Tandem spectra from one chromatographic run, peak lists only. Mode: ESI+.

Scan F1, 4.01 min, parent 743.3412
strong (>30%): 385.1621
medium (5-30%): 381.1653 743.3448 341.1720 399.1771
weak (<5%): 386.1654 483.3706 385.2616

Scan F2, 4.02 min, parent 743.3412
strong (>30%): 341.1718
medium (5-30%): 385.1617 399.1756 381.1662 297.1817 342.1751
weak (<5%): 270.2784 607.2330 297.2139

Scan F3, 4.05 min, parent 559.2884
strong (>30%): 111.0409 327.1554 559.2904 267.0985 355.1506 179.0821
medium (5-30%): 267.1317 415.1712 249.0864 387.2157 157.1011 111.0041 83.0086 194.0683

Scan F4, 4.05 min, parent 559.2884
strong (>30%): 157.1008 111.0409
medium (5-30%): 142.0755 194.0703 387.2132 486.4323 267.0995 199.1465 83.0087 245.1138 111.0031
weak (<5%): 69.0679 111.0788 57.0700

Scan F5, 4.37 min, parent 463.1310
strong (>30%): 281.0515 223.0635
medium (5-30%): 207.0324 355.0697 149.0446 73.0462 266.9993 341.0172 297.0825
weak (<5%): 282.0523 265.0185 281.1338 223.1216

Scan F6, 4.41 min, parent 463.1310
strong (>30%): 281.0511 223.0634
medium (5-30%): 207.0321 355.0701 149.0445 73.0463 266.9988 341.0175 297.0820
weak (<5%): 282.0526 224.0638

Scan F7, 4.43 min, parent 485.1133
strong (>30%): 267.0161 58.9605 229.1432 261.0737 186.2191 151.0752
medium (5-30%): 135.0401 267.1043 286.0492 284.0480 261.1143 58.9969
weak (<5%): 229.2115 59.0071

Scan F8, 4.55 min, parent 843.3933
strong (>30%): 341.1717 455.2395 385.1613
medium (5-30%): 437.2288 499.2306 456.2455 295.1654
weak (<5%): 342.1743 339.1516 438.2347 455.3214 138.0280 341.1386 455.3496

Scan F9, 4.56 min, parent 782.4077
strong (>30%): 782.4076
medium (5-30%): 184.0726
weak (<5%): 101.0706 582.7855 458.1737 185.0727 736.1121 422.2542 523.3304 361.2696 359.1840 522.3877 696.0606

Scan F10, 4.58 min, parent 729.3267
strong (>30%): 429.1512 729.3229
medium (5-30%): 385.1617 688.3401 430.1537
weak (<5%): 376.2799 685.3371 687.3344 429.2536

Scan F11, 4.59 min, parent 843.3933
strong (>30%): 455.2399 341.1713 437.2291 385.1613
medium (5-30%): 499.2293 456.2411 339.1566
weak (<5%): 367.1543 342.1929 399.1764 799.4330 295.1617 323.1657 486.2593

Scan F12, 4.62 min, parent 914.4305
strong (>30%): 508.2665 914.4316
medium (5-30%): 526.2762 429.1529 385.1624 509.2715 870.4393
weak (<5%): 527.2626 507.2593 778.5350 508.5559 478.7047

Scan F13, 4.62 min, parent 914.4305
strong (>30%): 508.2679 526.2772 385.1631
medium (5-30%): 429.1512 343.1531 527.2844 364.1514
weak (<5%): 339.1588 341.1707 269.1525 382.1624 509.2724 325.2384 384.1775

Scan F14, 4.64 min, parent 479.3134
strong (>30%): 281.0510 207.0310 55.0540
medium (5-30%): 307.2759 223.1730 279.9176 207.0627 281.2958 357.8267
weak (<5%): 308.2883

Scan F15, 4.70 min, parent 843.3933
strong (>30%): 385.1620 843.3913 499.2292
medium (5-30%): 437.2303 455.2408 341.1714 799.4001
weak (<5%): 385.2611 386.1660 456.2448

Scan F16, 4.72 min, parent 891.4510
strong (>30%): 83.0485 291.1222
medium (5-30%): 313.1046 457.2193 55.0532
weak (<5%): 83.0927

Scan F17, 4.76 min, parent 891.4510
strong (>30%): 457.2188
weak (<5%): 458.2226 460.9381 457.3284 574.3918

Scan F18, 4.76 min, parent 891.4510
strong (>30%): 457.2190 291.1238
medium (5-30%): 83.0485 158.1150 313.1061 755.2832
weak (<5%): 333.2066 55.0522 483.2349 497.2854 457.1591 291.2185 257.1740 457.8211

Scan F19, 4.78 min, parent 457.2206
strong (>30%): 291.1225 457.2195 313.1045 83.0486
weak (<5%): 105.0664 205.2368 454.7978 313.1689 291.2093 205.1181 439.8666 292.1282 327.1908 396.3007

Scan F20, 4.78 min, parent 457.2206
strong (>30%): 83.0485
medium (5-30%): 55.0530 291.1206 421.3421 245.1183 439.3018
weak (<5%): 416.3110 191.0695 83.0842 457.2258 213.1246 120.9632 324.3219 109.0994

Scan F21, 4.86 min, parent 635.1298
strong (>30%): 635.1295
medium (5-30%): 433.3073 411.0954 73.0475
weak (<5%): 451.4008 323.1340 433.3296 60.0445 341.0554 365.1620 346.0160 90.9791 481.8930 411.1853

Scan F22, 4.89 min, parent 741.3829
strong (>30%): 473.2880 248.0301
medium (5-30%): 347.2198 325.2383 572.2578 204.0389 474.2912
weak (<5%): 205.1943 683.3479 189.0908 653.3304 626.3018 357.1271 460.2711

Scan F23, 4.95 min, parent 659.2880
strong (>30%): 659.2858
medium (5-30%): 647.7310 422.0766 479.3828 523.2605 641.4554
weak (<5%): 655.2687 520.2031 561.4705 394.1778 495.3628 656.4684 224.0006 656.1506

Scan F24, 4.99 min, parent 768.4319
strong (>30%): 315.1580 374.1952 302.1743 402.1903 343.1531
medium (5-30%): 314.1733 349.2362 297.1476 328.1584 237.1295 267.1364 265.1213 155.1053 403.1965

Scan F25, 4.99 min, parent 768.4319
strong (>30%): 343.1532 315.1602 237.1280 444.1621 269.1529 349.2367
medium (5-30%): 282.1479 314.1774 265.1206 297.1478 211.1475 311.1241 195.1163 255.1393

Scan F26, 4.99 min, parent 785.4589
strong (>30%): 402.1899 374.1946 315.1597
medium (5-30%): 302.1747 314.1725 349.2367 342.1671 343.1519 768.4297 375.1960 184.0714 237.1296
weak (<5%): 243.0970 402.2657

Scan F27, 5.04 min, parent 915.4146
strong (>30%): 385.1623 483.2708
medium (5-30%): 429.1517 465.2611 527.2618 367.1511
weak (<5%): 484.2737 339.1552 386.1624 385.2593 483.3787 321.1466

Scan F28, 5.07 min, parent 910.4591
strong (>30%): 357.1331 285.1490 315.1590 283.1325 459.2733 311.1266
medium (5-30%): 455.2439 297.1488 257.1526 389.1586 299.1642 910.4643 893.4307 487.2657

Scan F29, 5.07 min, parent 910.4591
strong (>30%): 283.1325 311.1269 285.1484 269.1160 357.1339 257.1529
medium (5-30%): 315.1572 241.1217 269.1513 237.1272 253.1195 225.1231 255.1008 315.1210

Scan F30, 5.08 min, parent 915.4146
strong (>30%): 429.1518 915.4138 527.2615 465.2614
medium (5-30%): 385.1626 483.2713 871.4247
weak (<5%): 528.2652 430.1525 367.1506 429.2540

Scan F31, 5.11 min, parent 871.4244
strong (>30%): 483.2716 341.1721 385.1620
medium (5-30%): 465.2610 527.2604 484.2751
weak (<5%): 342.1754 297.1825 483.3770 321.1470 341.2636 339.1553 466.2652

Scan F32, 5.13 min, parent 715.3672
strong (>30%): 715.3667
medium (5-30%): 655.3471 555.2929 379.2240 184.0721 615.3134
weak (<5%): 401.1594 281.0752 383.1488 237.0876 600.5067 656.3413 199.0735 511.3013

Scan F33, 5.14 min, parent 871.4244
strong (>30%): 483.2718 341.1721 385.1615
medium (5-30%): 465.2605 527.2602 484.2740
weak (<5%): 483.3773 297.1832 321.1459 295.1680

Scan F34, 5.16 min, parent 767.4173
strong (>30%): 443.1866 442.1836 767.4165
medium (5-30%): 444.1904
weak (<5%): 444.1437 443.2924 325.2399 399.1972 326.2410 442.2869

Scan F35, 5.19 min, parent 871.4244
strong (>30%): 341.1737 483.2743 385.1622
medium (5-30%): 527.2639 465.2637 342.1486 342.0714 779.3363 484.2702 813.3973
weak (<5%): 480.7315 339.1507 577.3276 466.2653

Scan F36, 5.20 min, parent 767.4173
strong (>30%): 443.1870 442.1839 767.4167
weak (<5%): 444.1886 325.2340 442.2874

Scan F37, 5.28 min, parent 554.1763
strong (>30%): 355.0697 223.0633 371.1010
medium (5-30%): 281.0511 266.9982 73.0460 297.0815 356.0704
weak (<5%): 207.0305 341.0177 429.0880 224.0645

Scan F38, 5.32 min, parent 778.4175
strong (>30%): 428.1672 778.4180
medium (5-30%): 442.1823
weak (<5%): 429.1702

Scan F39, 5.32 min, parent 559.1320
strong (>30%): 559.1304 74.0458 75.0420 267.9951
medium (5-30%): 268.9903 105.0681 73.0464 358.0664 124.1421 268.0253 270.9876 462.7247 325.2370 119.9691

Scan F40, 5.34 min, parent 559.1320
strong (>30%): 559.1304 111.0032 263.1980
medium (5-30%): 135.1151 207.7755 317.1760 193.9991 249.1055 160.0296 473.0706
weak (<5%): 189.9770 247.7853 111.0282 556.5015

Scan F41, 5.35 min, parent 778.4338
strong (>30%): 778.4446
medium (5-30%): 734.3954
weak (<5%): 428.1668 442.1815 385.1609 386.1636 719.4600 735.3895 710.4160

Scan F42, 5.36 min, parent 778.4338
strong (>30%): 428.1682 442.1828 386.1657 385.1619
medium (5-30%): 146.9810 734.3948 595.4673
weak (<5%): 429.1687 86.0955 341.1725 428.2676 351.2527 97.0998 105.0682

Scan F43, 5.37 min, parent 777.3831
strong (>30%): 777.3820
medium (5-30%): 733.3915
weak (<5%): 709.4097 385.1626 734.3948

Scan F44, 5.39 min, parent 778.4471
strong (>30%): 778.4460 734.3959
medium (5-30%): 385.1655
weak (<5%): 735.3969 733.3943 386.1680 388.2141 730.5681 729.9058 86.0960 429.1560

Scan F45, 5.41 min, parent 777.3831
strong (>30%): 733.3929 777.3839
medium (5-30%): 385.1630 734.3964
weak (<5%): 733.5229

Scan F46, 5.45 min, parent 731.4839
strong (>30%): 239.1434 284.1629 267.1378 225.1276 231.1011 312.1588
medium (5-30%): 197.1303 46.0646 241.1581 341.1687 242.1520 240.1429 325.2359 687.3896

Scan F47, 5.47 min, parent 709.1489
strong (>30%): 709.1479 384.1785
medium (5-30%): 385.1809
weak (<5%): 597.4832

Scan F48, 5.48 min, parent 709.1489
strong (>30%): 384.1792 385.1820
medium (5-30%): 709.1475

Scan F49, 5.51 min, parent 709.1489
strong (>30%): 384.1788 385.1825
weak (<5%): 709.1495

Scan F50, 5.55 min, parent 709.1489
strong (>30%): 709.1472
weak (<5%): 384.1790 385.1817 674.4592

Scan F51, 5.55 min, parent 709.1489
strong (>30%): 384.1786 385.1810
medium (5-30%): 709.1468
weak (<5%): 134.9817 71.0854 385.2798

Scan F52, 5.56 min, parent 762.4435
strong (>30%): 325.2381
medium (5-30%): 762.4425 745.4149
weak (<5%): 403.1733 326.2423 315.1585 325.3274

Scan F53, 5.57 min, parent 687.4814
strong (>30%): 687.4802 599.3915 669.4713
medium (5-30%): 575.5037 355.0685 558.3896 434.2630 535.3597 670.4797 371.0978
weak (<5%): 391.2421 406.2720 547.3658 270.1500

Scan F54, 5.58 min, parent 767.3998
strong (>30%): 723.4088 767.3979
medium (5-30%): 399.1784 724.4120

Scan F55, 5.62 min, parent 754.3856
strong (>30%): 754.3854
medium (5-30%): 710.3956
weak (<5%): 386.1647 385.1605 709.3904 711.3959 442.1815 710.5378

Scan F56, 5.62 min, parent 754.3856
strong (>30%): 385.1620 386.1659 710.3948 442.1839
medium (5-30%): 341.1710
weak (<5%): 325.2363 326.2431 429.1526 754.3829 342.1750 430.1538 386.2601 57.0697 251.2012

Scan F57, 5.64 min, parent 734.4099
strong (>30%): 384.1784 690.4049
medium (5-30%): 342.1755 341.1727 60.0439 298.1861 349.2378 297.1822 350.2420 385.1805
weak (<5%): 281.2632 275.1982 554.5002 372.2182

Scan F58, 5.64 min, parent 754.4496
strong (>30%): 442.1848 386.1656 385.1628 754.4493 710.3948
medium (5-30%): 342.1763
weak (<5%): 430.1569 269.2107 443.1885 442.2890 325.2391 429.1496 326.2357 341.1708

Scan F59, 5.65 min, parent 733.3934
strong (>30%): 733.3915
medium (5-30%): 571.5125 689.4018 570.5073
weak (<5%): 690.4017 553.4974 552.4974 341.1730 571.6337 102.0917

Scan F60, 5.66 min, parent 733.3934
strong (>30%): 689.4020 733.3911
medium (5-30%): 571.5128 553.5022 570.5099 341.1722
weak (<5%): 690.4037 535.4927 689.5271 552.4977

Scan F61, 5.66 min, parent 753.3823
strong (>30%): 753.3804
medium (5-30%): 709.3900
weak (<5%): 385.1623 341.1688 710.3998 709.9651

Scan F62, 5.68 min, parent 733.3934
strong (>30%): 733.3907 571.5124
medium (5-30%): 689.3996 570.5089
weak (<5%): 553.5000 571.6306 690.4041 60.0445

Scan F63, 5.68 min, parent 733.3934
strong (>30%): 689.4011 571.5110 733.3921 553.5014
medium (5-30%): 570.5079 552.4999
weak (<5%): 690.4091 535.4921 341.1706 689.4941 272.2576 60.0447 534.4875 273.2602

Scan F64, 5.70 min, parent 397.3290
strong (>30%): 397.3277
medium (5-30%): 214.9894 82.0750

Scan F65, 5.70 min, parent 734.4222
strong (>30%): 734.4225 572.5161
medium (5-30%): 571.5129 570.5084 690.4041
weak (<5%): 553.4990 554.5026 716.5514 341.1740 384.1788 621.4434 572.6382 699.4593 573.1907

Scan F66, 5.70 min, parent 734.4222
strong (>30%): 734.4230 690.4055
medium (5-30%): 572.5170 554.5053 571.5140 384.1773 570.5104
weak (<5%): 553.5027 552.4979 691.4140 536.4877 299.2715 281.2663 517.4808

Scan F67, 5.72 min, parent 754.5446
strong (>30%): 754.5456
weak (<5%): 442.1828

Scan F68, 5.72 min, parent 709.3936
strong (>30%): 385.1618
medium (5-30%): 709.3943 365.2299 323.1617 134.9816 325.2345
weak (<5%): 665.4040 248.0269 108.0933 186.2232 97.1024 57.0337 366.2335 386.1653

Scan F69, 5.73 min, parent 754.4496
strong (>30%): 754.4509 442.1842
weak (<5%): 430.1549 500.3217 443.1849 57.0687 385.1602 574.4776 429.1496 442.2881 442.3250

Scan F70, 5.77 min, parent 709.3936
strong (>30%): 385.1620
medium (5-30%): 365.2298 709.3933 323.1635 111.1163 325.2381
weak (<5%): 134.9821 57.0700 341.1701 269.2119 665.4023 385.2342 95.0871 575.5032

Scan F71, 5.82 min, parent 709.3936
strong (>30%): 665.4028 709.3937
medium (5-30%): 341.1719 597.4846
weak (<5%): 666.4065 665.5275 134.9813

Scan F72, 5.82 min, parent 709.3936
strong (>30%): 341.1727 665.4028 297.1817
medium (5-30%): 325.2377 385.1628 666.4093 134.9829 709.3897 269.2098
weak (<5%): 342.1764 173.0201 157.1217 55.0529 227.0673

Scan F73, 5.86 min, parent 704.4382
strong (>30%): 325.2375
medium (5-30%): 704.4367 687.4105 575.5026 271.1682
weak (<5%): 345.1708 326.2399 325.3250 688.4116

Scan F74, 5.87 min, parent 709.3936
strong (>30%): 665.4025 341.1729
medium (5-30%): 297.1828 325.2382 666.4065 269.2109
weak (<5%): 385.1628 342.1765 205.1948 223.2062 347.2192 81.0696 109.1008

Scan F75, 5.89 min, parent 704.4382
strong (>30%): 325.2372
medium (5-30%): 269.2109 197.1323 271.1704 211.1483 239.1424 205.1942 81.0701 327.1592 326.2409
weak (<5%): 97.0655 343.2476 133.1018 299.1641

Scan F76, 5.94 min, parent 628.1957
strong (>30%): 355.0709 371.1024 223.0638
medium (5-30%): 429.0888 281.0517 341.0182 445.1204 297.0831 73.0463 266.9988 356.0714
weak (<5%): 149.0445 372.1025 355.1631

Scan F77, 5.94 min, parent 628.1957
strong (>30%): 73.0468 266.9994 281.0513 207.0317 223.0639 355.0706
medium (5-30%): 341.0189 147.0649 149.0447
weak (<5%): 267.9994 73.0881 208.0315 74.0499 324.9862

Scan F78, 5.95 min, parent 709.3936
strong (>30%): 665.4032 709.3936
medium (5-30%): 385.1634 666.4091
weak (<5%): 341.1729 597.4825 665.4982 325.2386

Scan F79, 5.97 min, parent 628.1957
strong (>30%): 355.0702 371.1015 223.0639
medium (5-30%): 429.0889 281.0514 297.0827 445.1200 341.0184 266.9987
weak (<5%): 73.0462 356.0700 372.1017 207.0329 430.0887

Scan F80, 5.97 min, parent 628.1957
strong (>30%): 73.0467 266.9997 281.0515 207.0323
medium (5-30%): 223.0640 341.0179 355.0698 147.0651 149.0444
weak (<5%): 282.0516 267.9997 324.9859 265.0199 356.0695

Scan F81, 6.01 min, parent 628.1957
strong (>30%): 355.0703 371.1017
medium (5-30%): 223.0638 429.0895 341.0188 281.0523 297.0815 445.1201 73.0456 356.0712 266.9995
weak (<5%): 430.0920 207.0315 167.0545

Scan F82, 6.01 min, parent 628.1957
strong (>30%): 73.0465 266.9994 281.0518
medium (5-30%): 355.0718 207.0319 223.0642 341.0183 147.0650
weak (<5%): 265.0207 73.0899 223.0993 149.0445 268.0004 45.0146

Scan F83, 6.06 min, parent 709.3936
strong (>30%): 709.3939
medium (5-30%): 385.1623 572.2599
weak (<5%): 248.0286 573.2668 665.4041 249.0367

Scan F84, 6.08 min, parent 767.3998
strong (>30%): 767.3983
medium (5-30%): 443.1661
weak (<5%): 723.4410 195.0025 46.0653 466.2097 69.0432 699.4390 595.4637 763.1356 723.5034 724.3422

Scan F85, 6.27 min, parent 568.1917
strong (>30%): 281.0512 355.0700 237.0794 371.1009 223.0645
medium (5-30%): 341.0176 415.0351 503.1097 266.9988 73.0467 147.0644 429.0875 326.9679 356.0674

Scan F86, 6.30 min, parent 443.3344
strong (>30%): 443.3360
medium (5-30%): 116.0672 121.0771 261.1346
weak (<5%): 116.1100 440.9047

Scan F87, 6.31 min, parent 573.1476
strong (>30%): 573.1455
weak (<5%): 445.1365 483.3425 240.0743 101.0691 348.8924 570.4724 445.6623 275.2184 101.0914 102.0911 555.5291

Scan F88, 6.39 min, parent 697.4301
strong (>30%): 697.4307
medium (5-30%): 186.2218
weak (<5%): 560.2981 439.1613 204.0411 102.0912 599.5056 88.0737 680.5415 371.1027 693.9938 441.2896 662.4530 599.8540

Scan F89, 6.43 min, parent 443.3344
strong (>30%): 443.3370
medium (5-30%): 109.1004 114.2779

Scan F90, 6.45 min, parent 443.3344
strong (>30%): 443.3285 60.0426
medium (5-30%): 103.0254 306.6714
weak (<5%): 60.0652 60.0735 306.7087

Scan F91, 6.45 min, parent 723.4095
strong (>30%): 723.4128
weak (<5%): 399.1763 400.4347 719.4000 400.3486 542.2399 718.9338 719.8838 718.8648

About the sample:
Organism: Thapsia garganica
Preparation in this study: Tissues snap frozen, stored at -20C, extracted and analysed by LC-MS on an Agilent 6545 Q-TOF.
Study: Thapsia Chemical Defense
Accession: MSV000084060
